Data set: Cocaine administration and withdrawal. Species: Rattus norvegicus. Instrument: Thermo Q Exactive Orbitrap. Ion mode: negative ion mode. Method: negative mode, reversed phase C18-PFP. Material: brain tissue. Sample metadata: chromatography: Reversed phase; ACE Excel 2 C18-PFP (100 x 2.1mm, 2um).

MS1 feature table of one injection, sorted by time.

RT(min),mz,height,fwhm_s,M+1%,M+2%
4.71,167.0,1.2e4,11,-,-
4.71,448.1,9.4e3,2,-,-
4.71,269.1,6.2e3,5,-,-
4.72,441.1,1.2e4,2,39,-
4.72,272.4,8.0e3,2,-,-
4.72,877.2,6.5e3,3,-,-
4.72,339.2,2.2e4,2,-,-
4.72,271.2,1.8e4,2,-,-
4.72,444.2,6.0e3,3,-,-
4.72,548.2,5.2e3,3,-,-
4.72,714.1,5.2e3,3,-,-
4.73,188.1,3.0e4,2,-,-
4.73,315.2,1.4e4,4,-,-
4.73,241.2,1.2e4,6,-,-
4.73,283.3,9.8e3,3,-,-
4.73,482.9,9.2e3,2,-,-
4.73,440.4,8.5e3,9,-,-
4.73,799.5,7.5e3,1,45,-
4.73,487.4,6.3e3,3,-,-
4.73,790.8,5.7e3,2,-,-
4.74,399.2,3.2e4,2,30,-
4.74,505.2,1.2e4,3,-,-
4.74,471.3,6.2e3,5,-,-
4.74,207.0,5.7e3,4,-,-
4.74,523.3,5.4e3,3,-,-
4.74,482.3,5.3e3,2,-,-
4.75,301.2,9.5e3,3,-,-
4.75,438.3,5.6e3,4,-,-
4.75,949.7,5.6e3,1,-,-
4.77,272.9,6.0e3,11,-,-
4.78,303.2,1.8e4,2,-,-
4.78,356.2,1.6e4,3,-,-
4.78,425.2,1.3e4,2,-,-
4.78,213.2,1.2e4,3,-,-
4.78,340.3,7.7e3,3,-,-
4.78,426.2,6.1e3,2,-,-
4.78,193.1,5.3e3,2,-,-
4.79,281.2,1.2e4,3,-,-
4.79,928.9,6.2e3,2,-,-
4.79,881.2,6.0e3,3,-,-
